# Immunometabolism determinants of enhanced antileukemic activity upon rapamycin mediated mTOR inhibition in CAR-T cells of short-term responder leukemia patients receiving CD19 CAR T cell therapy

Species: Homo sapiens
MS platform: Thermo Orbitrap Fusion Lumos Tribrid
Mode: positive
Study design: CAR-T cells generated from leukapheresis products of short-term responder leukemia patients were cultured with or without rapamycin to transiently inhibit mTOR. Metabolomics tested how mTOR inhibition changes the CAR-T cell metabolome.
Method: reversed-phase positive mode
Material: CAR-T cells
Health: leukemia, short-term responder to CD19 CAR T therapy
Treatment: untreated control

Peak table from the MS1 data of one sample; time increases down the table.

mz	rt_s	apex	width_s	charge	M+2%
138.0913	556	6.3e5	4	-	-
145.0352	558	1.2e6	12	-	-
128.9507	558	7.8e5	9	-	-
132.0036	558	5.3e5	7	-	-
143.0396	558	4.9e5	13	-	-
195.1227	558	2.1e6	16	1	2
217.1047	558	1.4e6	10	1	-
240.1807	558	9.8e5	9	-	-
140.9821	559	3.1e5	20	-	-
123.0997	560	3.8e5	6	-	-
243.1830	561	7.7e5	4	2	-
236.9388	562	4.8e5	116	-	-
123.0403	563	3.2e5	7	-	-
136.0618	564	7.4e5	4	1	-
346.2222	564	3.3e5	4	1	-
221.1700	564	3.1e5	4	2	-
118.0862	565	1.4e6	35	-	-
125.9862	565	7.7e5	10	-	-
130.9664	566	4.7e5	9	-	-
196.1332	567	1.4e6	5	1	-
311.1320	568	3.7e5	5	1	-
144.9822	570	2.0e6	31	-	-
208.1161	572	2.1e6	6	-	-
162.9981	572	9.3e5	108	-	-
190.9931	573	1.6e6	104	-	-
123.0403	573	3.3e5	7	-	-
132.0036	574	4.6e5	5	-	-
264.5956	574	4.5e5	4	2	-
123.0804	574	4.5e5	15	-	-
181.0837	574	7.5e5	5	1	-
141.0910	575	5.6e5	9	1	-
239.1490	576	2.2e6	6	1	-
256.1755	576	4.4e5	6	1	-
156.9660	576	3.4e5	128	-	-
316.2119	576	3.1e5	4	-	-
284.2068	577	7.5e5	6	1	-
261.1309	577	7.3e5	6	1	-
130.9664	577	4.2e5	7	-	-
138.0913	577	7.1e5	22	-	-
143.0396	577	5.0e5	88	-	-
